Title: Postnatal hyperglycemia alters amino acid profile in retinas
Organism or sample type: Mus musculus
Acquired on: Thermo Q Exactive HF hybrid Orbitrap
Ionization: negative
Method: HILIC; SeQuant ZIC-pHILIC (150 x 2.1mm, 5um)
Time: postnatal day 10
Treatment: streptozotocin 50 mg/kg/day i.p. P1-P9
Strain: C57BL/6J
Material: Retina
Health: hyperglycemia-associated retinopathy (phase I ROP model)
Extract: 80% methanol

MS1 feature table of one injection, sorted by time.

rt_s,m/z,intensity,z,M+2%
774,180.9510,6.6e4,-,-
774,80.9621,6.0e4,-,-
774,454.9760,3.9e4,-,-
774,335.8789,1.7e4,-,-
774,905.0487,1.7e4,-,-
774,85.0113,1.6e4,-,-
775,118.9503,1.2e5,-,-
775,586.8544,7.7e4,-,-
775,232.8928,2.5e4,-,-
775,330.8700,1.6e4,-,-
777,97.9726,5.7e4,-,-
777,91.0289,3.8e4,-,-
777,392.9045,2.6e4,-,-
777,110.0235,2.0e4,-,-
777,181.0133,1.8e4,-,-
777,749.8556,1.7e4,-,-
777,89.0382,1.7e4,-,-
778,432.8561,5.8e4,-,-
778,198.9170,3.6e4,-,-
778,684.8313,2.1e4,-,-
778,436.8276,1.7e4,-,-
778,443.0547,1.7e4,-,-
778,628.5196,1.7e4,-,-
778,124.0005,1.6e4,-,-
780,610.8000,1.4e5,-,-
780,194.9959,9.5e4,-,-
780,194.8972,9.4e4,-,-
780,78.9453,6.2e4,-,-
780,78.9707,5.5e4,-,-
780,260.0254,3.1e4,-,-
780,328.9678,3.1e4,-,-
780,176.8930,2.7e4,-,-
780,105.0181,2.5e4,-,-
780,118.9170,2.4e4,-,-
780,126.0299,2.3e4,-,-
780,135.9438,1.6e4,-,-
781,510.8589,7.3e4,-,-
781,262.0023,5.3e4,-,-
781,217.0550,3.8e4,-,-
781,97.9731,2.7e4,-,-
781,190.0169,2.7e4,-,-
781,261.0377,2.7e4,-,-
781,221.9461,2.6e4,-,-
781,351.0374,1.9e4,-,-
781,905.0570,1.6e4,-,-
782,274.0249,5.9e4,-,-
782,72.9918,4.1e4,-,-
782,115.0246,3.7e4,-,-
782,431.0356,1.7e4,-,-
782,132.5915,1.6e4,-,-
784,435.1187,1.2e5,1,-
784,238.9763,9.7e4,-,-
784,364.9442,3.2e4,-,-
785,182.9958,9.9e4,-,-
785,107.0351,7.7e4,-,-
785,608.8367,3.1e4,-,-
785,237.9801,2.3e4,-,-
785,308.9917,2.1e4,-,-
785,252.9726,2.1e4,-,-
785,350.9498,1.6e4,-,-
786,115.0251,3.6e4,-,-
786,267.0354,2.9e4,-,-
786,349.0217,2.6e4,-,-
786,632.7821,2.2e4,-,-
786,133.1241,2.2e4,-,-
786,89.0081,1.6e4,-,-
788,114.9806,3.0e4,-,-
788,154.9950,2.5e4,-,-
788,303.0119,2.4e4,-,-
788,255.0747,2.0e4,-,-
788,630.8184,2.0e4,-,-
788,89.0386,1.7e4,-,-
789,534.8049,3.7e4,-,-
789,272.9470,3.6e4,-,-
789,308.9682,2.8e4,-,-
789,266.9578,2.3e4,-,-
789,193.0344,1.8e4,-,-
789,225.9841,1.8e4,-,-
790,532.8413,3.5e4,-,-
790,454.8383,3.1e4,-,-
790,238.9098,2.1e4,-,-
792,96.9852,1.5e5,-,-
792,543.0300,2.6e4,-,-
792,199.0004,2.2e4,-,-
792,603.9658,1.9e4,-,-
792,252.4901,1.6e4,-,-
794,165.0182,6.3e4,-,-
794,484.9867,2.6e4,-,-
794,356.8612,2.5e4,-,-
794,97.0204,1.7e4,-,-
796,196.8939,1.1e5,-,-
796,387.1174,4.7e4,1,-
796,434.8640,4.2e4,-,-
796,98.9656,2.6e4,-,-
796,662.9896,1.6e4,-,-
797,194.9364,1.5e5,-,-
797,203.0665,3.5e4,-,-
797,394.8461,2.7e4,-,-
797,256.9098,2.0e4,-,-
797,446.9763,1.6e4,-,-
